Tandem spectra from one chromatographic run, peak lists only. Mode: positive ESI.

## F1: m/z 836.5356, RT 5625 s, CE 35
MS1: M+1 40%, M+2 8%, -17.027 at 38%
819.2426: 100
573.4482: 90
591.2785: 84
313.2856: 61
335.3503: 45
801.4360: 40
541.3060: 37
563.3898: 25
818.5899: 21
783.4062: 20
261.2650: 10
592.3620: 10
765.3875: 9
574.4981: 9
575.5343: 8
467.1371: 6
562.6462: 6
314.3255: 6
747.3661: 5
681.5121: 5
539.3433: 4
353.2719: 4
608.2427: 3
336.3342: 3
337.3321: 3
331.2258: 3
489.2640: 2
243.0812: 2

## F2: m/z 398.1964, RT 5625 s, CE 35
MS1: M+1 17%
381.1478: 100
380.2716: 94
246.9044: 56
367.3494: 49
379.4210: 48
220.8698: 37
287.0864: 30
239.2178: 25
254.9437: 23
321.2893: 23
299.7115: 22
283.0217: 22
349.2437: 21
175.1069: 21
136.9095: 21
212.1095: 20
268.1597: 20
363.2486: 19
301.0492: 17
208.9788: 16
161.9411: 15
339.4216: 15
320.2370: 14
309.2549: 13
146.9501: 13
158.1005: 13
253.1756: 12
383.4072: 12

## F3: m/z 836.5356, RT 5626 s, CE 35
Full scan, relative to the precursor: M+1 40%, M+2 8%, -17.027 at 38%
821.1161: 100
313.2957: 68
575.5037: 57
593.3718: 53
803.4528: 46
541.3267: 44
565.1485: 37
574.6387: 33
592.4572: 23
337.3613: 23
314.2389: 19
315.2543: 17
335.3922: 16
261.3058: 13
641.4141: 11
573.3539: 11
543.2638: 11
336.3339: 11
610.0566: 9
467.2313: 9
542.3916: 8
563.7657: 7
821.8114: 7
317.2788: 7
263.2515: 6
262.1553: 6
785.3586: 6
490.6642: 5

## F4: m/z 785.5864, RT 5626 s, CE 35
644.4274: 100
387.2609: 12
388.3681: 11
643.2503: 8
767.3792: 7
590.6417: 5
742.3531: 5
619.2640: 3
517.0959: 3
605.2980: 3
623.6652: 3
493.5018: 3
320.1416: 2
594.3477: 2
741.5320: 2
318.9878: 2
350.0978: 2

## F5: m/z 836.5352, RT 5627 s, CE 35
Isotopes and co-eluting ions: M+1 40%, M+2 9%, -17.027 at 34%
819.2731: 100
573.4295: 85
591.3384: 62
313.2639: 59
335.3001: 39
801.5891: 35
563.1752: 34
541.2343: 31
800.9190: 19
818.2022: 11
783.6111: 11
539.3200: 9
261.1669: 8
590.6443: 7
747.5032: 7
782.8185: 7
592.2391: 6
467.2288: 6
575.4116: 6
574.4656: 5
765.6014: 5
593.4684: 4
353.2294: 3
317.3791: 3
243.2469: 3
261.9939: 3
337.4049: 3
608.1265: 2

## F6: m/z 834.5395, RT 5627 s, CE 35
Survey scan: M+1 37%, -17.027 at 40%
573.5488: 100
591.3557: 91
817.0443: 74
799.3084: 54
313.2955: 52
539.2358: 40
561.2954: 39
335.3046: 37
817.6765: 30
781.6064: 17
763.3546: 9
745.4996: 8
353.4229: 7
261.1456: 5
465.1232: 5
780.9937: 5
317.2366: 5
693.4958: 5
608.1406: 4
744.8801: 4
775.3044: 3
262.1988: 3
499.5381: 3
283.3104: 3
351.1251: 3
451.2548: 3
517.4284: 2
615.5837: 2

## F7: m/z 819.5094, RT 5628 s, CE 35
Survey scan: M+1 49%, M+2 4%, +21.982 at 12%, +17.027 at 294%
591.3074: 100
801.4547: 44
313.3201: 36
573.5377: 26
563.2590: 20
541.3179: 16
335.2549: 16
783.1262: 13
765.4628: 8
747.3128: 6
615.4081: 6
261.3152: 6
593.4557: 5
467.1469: 4
800.5893: 4
527.3018: 4
649.4754: 4
592.1241: 3
579.8859: 3
759.3240: 2
243.1337: 2
783.7983: 2
266.9083: 2
575.4444: 2
453.1480: 2

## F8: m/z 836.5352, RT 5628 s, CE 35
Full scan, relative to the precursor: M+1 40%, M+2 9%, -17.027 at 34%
575.3605: 100
313.2627: 98
821.2745: 94
803.4876: 67
541.2490: 61
593.3871: 54
565.2581: 45
785.4593: 26
314.3083: 25
564.1772: 25
335.3877: 24
641.5626: 19
592.1155: 18
573.5390: 17
820.2365: 13
543.1058: 11
577.2928: 10
749.4855: 10
542.1748: 10
590.7153: 9
315.3822: 9
379.4415: 7
243.1259: 6
655.8510: 6
610.3863: 6
562.7891: 5
708.6132: 4
490.4477: 4

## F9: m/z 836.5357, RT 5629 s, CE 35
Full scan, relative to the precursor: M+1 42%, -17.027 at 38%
573.4800: 100
591.3558: 94
819.3334: 89
313.3206: 68
335.2795: 51
801.5139: 48
541.4526: 34
818.6275: 34
563.3127: 32
540.8275: 14
574.4560: 12
261.1911: 12
765.5499: 10
783.6408: 9
467.2090: 9
317.2739: 9
575.4380: 9
747.2828: 8
800.6049: 6
539.2548: 6
243.2339: 5
489.3217: 5
592.7153: 5
314.3521: 4
782.9927: 4
615.5963: 4
352.9186: 4
593.5355: 3

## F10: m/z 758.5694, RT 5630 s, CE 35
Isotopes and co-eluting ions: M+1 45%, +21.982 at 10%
496.5328: 100
502.5300: 91
478.3939: 90
740.5842: 61
696.3173: 58
596.5015: 49
501.4556: 48
723.1771: 48
369.0204: 47
573.9654: 40
543.3604: 38
623.4790: 37
277.2674: 36
621.3631: 36
705.2393: 32
586.6713: 30
365.9434: 29
509.1693: 28
479.4023: 27
575.5663: 27
289.1324: 26
601.7048: 26
258.9388: 23
595.3759: 23
559.7119: 22
582.7995: 22
531.2086: 21
578.7567: 20

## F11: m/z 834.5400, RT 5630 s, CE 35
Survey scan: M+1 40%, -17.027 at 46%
817.3354: 100
591.3082: 82
573.4835: 73
313.2378: 62
799.3900: 50
539.2459: 46
335.2812: 38
561.3265: 29
816.6354: 29
745.3729: 13
781.5756: 11
693.4202: 6
525.2775: 5
451.3224: 5
331.1102: 5
681.4957: 5
763.1251: 4
489.4547: 4
487.3710: 3
317.2256: 3
507.2405: 3
465.3027: 2

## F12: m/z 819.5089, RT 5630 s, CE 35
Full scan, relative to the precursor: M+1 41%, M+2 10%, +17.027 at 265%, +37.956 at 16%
591.4026: 100
801.4222: 49
573.4498: 31
313.2983: 27
541.4046: 27
563.3687: 19
335.3476: 16
783.3517: 16
747.4579: 14
765.2919: 11
261.2610: 7
467.3859: 6
593.2404: 6
317.3235: 5
574.3372: 3
509.8624: 3
681.5729: 3
453.1245: 3
581.4190: 3
555.4907: 2
592.5494: 2
721.4202: 2
353.2311: 2
544.9636: 2

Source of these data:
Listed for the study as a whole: Petroselinum crispum, blank sample
Acquired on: LTQ-FT (Thermo Fisher Scientific)
Run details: organism: Petroselinum crispum; treatment: greenhouse grown, 34S labeled; cultivar: Paramount; tissue: shoot
Data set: LC-MS analysis of parsley
